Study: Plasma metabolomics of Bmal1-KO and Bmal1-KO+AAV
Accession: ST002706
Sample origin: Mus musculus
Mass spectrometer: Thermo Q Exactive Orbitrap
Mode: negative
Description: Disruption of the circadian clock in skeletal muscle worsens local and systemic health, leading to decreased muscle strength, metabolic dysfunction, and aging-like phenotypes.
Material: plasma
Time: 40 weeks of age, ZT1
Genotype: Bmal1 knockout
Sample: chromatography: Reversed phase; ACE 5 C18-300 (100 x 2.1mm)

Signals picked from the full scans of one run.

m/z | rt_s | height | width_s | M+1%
93.034 | 3 | 1.9e5 | 1 | -
99.925 | 3 | 5.2e5 | 1 | 14
132.923 | 3 | 2.7e5 | 1 | -
340.000 | 4 | 3.3e5 | 1 | -
113.926 | 4 | 1.1e5 | 1 | -
830.591 | 4 | 8.6e5 | 1 | 46
804.573 | 4 | 7.9e5 | 1 | 41
207.918 | 4 | 5.6e5 | 1 | -
203.936 | 4 | 5.0e5 | 1 | -
178.815 | 4 | 4.8e5 | 1 | -
854.591 | 4 | 4.6e5 | 1 | 46
163.929 | 4 | 3.7e5 | 1 | -
129.976 | 4 | 3.3e5 | 1 | -
828.575 | 4 | 3.2e5 | 1 | 57
176.817 | 4 | 2.9e5 | 1 | -
197.889 | 4 | 2.6e5 | 1 | -
572.131 | 4 | 2.5e5 | 1 | -
148.919 | 4 | 2.2e5 | 2 | -
159.947 | 4 | 1.7e5 | 1 | -
184.916 | 4 | 1.6e5 | 1 | -
173.118 | 4 | 1.6e5 | 1 | -
153.900 | 4 | 1.5e5 | 1 | -
600.126 | 4 | 1.5e5 | 1 | -
157.087 | 4 | 1.2e5 | 3 | -
269.131 | 4 | 1.2e5 | 1 | -
143.071 | 4 | 1.0e5 | 5 | -
131.071 | 4 | 9.3e4 | 1 | -
157.931 | 4 | 9.3e4 | 1 | -
189.858 | 4 | 9.3e4 | 1 | -
136.863 | 4 | 4.9e5 | 1 | -
192.928 | 4 | 3.9e5 | 2 | -
194.924 | 4 | 1.4e5 | 2 | -
159.887 | 4 | 1.3e5 | 1 | -
213.055 | 4 | 4.0e5 | 1 | -
180.973 | 4 | 3.9e5 | 33 | -
305.082 | 4 | 3.7e5 | 1 | -
137.024 | 4 | 2.7e5 | 1 | -
98.906 | 4 | 1.2e5 | 1 | -
394.890 | 4 | 1.0e5 | 2 | -
140.986 | 4 | 9.2e4 | 16 | -
160.842 | 5 | 8.3e5 | 1 | -
162.839 | 5 | 7.8e5 | 1 | -
231.931 | 5 | 7.0e5 | 2 | 11
126.881 | 5 | 6.6e5 | 1 | -
172.868 | 5 | 6.0e5 | 1 | -
138.907 | 5 | 4.8e5 | 1 | -
128.878 | 5 | 4.2e5 | 1 | -
187.942 | 5 | 3.8e5 | 2 | -
207.931 | 5 | 3.4e5 | 3 | -
298.835 | 5 | 2.6e5 | 1 | -
326.903 | 5 | 2.5e5 | 2 | 8
164.836 | 5 | 2.4e5 | 2 | -
179.936 | 5 | 1.3e5 | 3 | -
92.919 | 5 | 1.2e5 | 1 | -
178.904 | 5 | 1.1e5 | 1 | -
300.832 | 5 | 1.0e5 | 1 | -
252.829 | 5 | 9.5e4 | 1 | -
144.943 | 5 | 8.1e5 | 2 | 2
188.933 | 5 | 7.6e5 | 2 | -
240.911 | 5 | 7.6e5 | 2 | -
258.915 | 5 | 7.2e5 | 2 | 5
262.858 | 5 | 6.3e5 | 1 | 6
408.788 | 5 | 4.1e5 | 1 | -
306.868 | 5 | 3.6e5 | 1 | 27
145.942 | 5 | 3.4e5 | 2 | -
189.931 | 5 | 3.1e5 | 2 | -
321.872 | 5 | 2.6e5 | 1 | 16
280.868 | 5 | 2.6e5 | 1 | -
326.829 | 5 | 2.3e5 | 1 | -
340.835 | 5 | 2.3e5 | 1 | -
335.862 | 5 | 2.3e5 | 1 | -
334.863 | 5 | 2.1e5 | 1 | -
396.788 | 5 | 2.1e5 | 1 | -
476.776 | 5 | 2.1e5 | 1 | -
147.939 | 5 | 1.9e5 | 2 | -
376.851 | 5 | 1.9e5 | 1 | -
554.718 | 5 | 1.8e5 | 1 | -
291.083 | 5 | 1.7e5 | 3 | -
386.840 | 5 | 1.4e5 | 1 | -
212.916 | 5 | 1.3e5 | 2 | -
307.854 | 5 | 1.3e5 | 2 | -
264.873 | 5 | 1.3e5 | 1 | -
472.833 | 5 | 1.3e5 | 2 | -
194.905 | 5 | 1.2e5 | 2 | -
482.789 | 5 | 1.2e5 | 1 | -
316.870 | 5 | 1.1e5 | 2 | 27
100.004 | 5 | 1.1e5 | 33 | -
424.783 | 5 | 1.1e5 | 1 | -
100.953 | 5 | 1.1e5 | 1 | -
404.846 | 5 | 1.0e5 | 1 | -
362.875 | 5 | 9.8e4 | 3 | 27
410.789 | 5 | 9.4e4 | 1 | -
88.003 | 5 | 9.4e4 | 1 | -
152.978 | 5 | 1.9e5 | 2 | -
320.886 | 5 | 1.7e5 | 2 | -
188.913 | 5 | 1.3e5 | 1 | -
121.029 | 6 | 7.9e5 | 9 | 7
162.839 | 6 | 2.6e5 | 1 | -
115.040 | 6 | 2.1e5 | 19 | 7
129.056 | 6 | 1.5e5 | 19 | 8
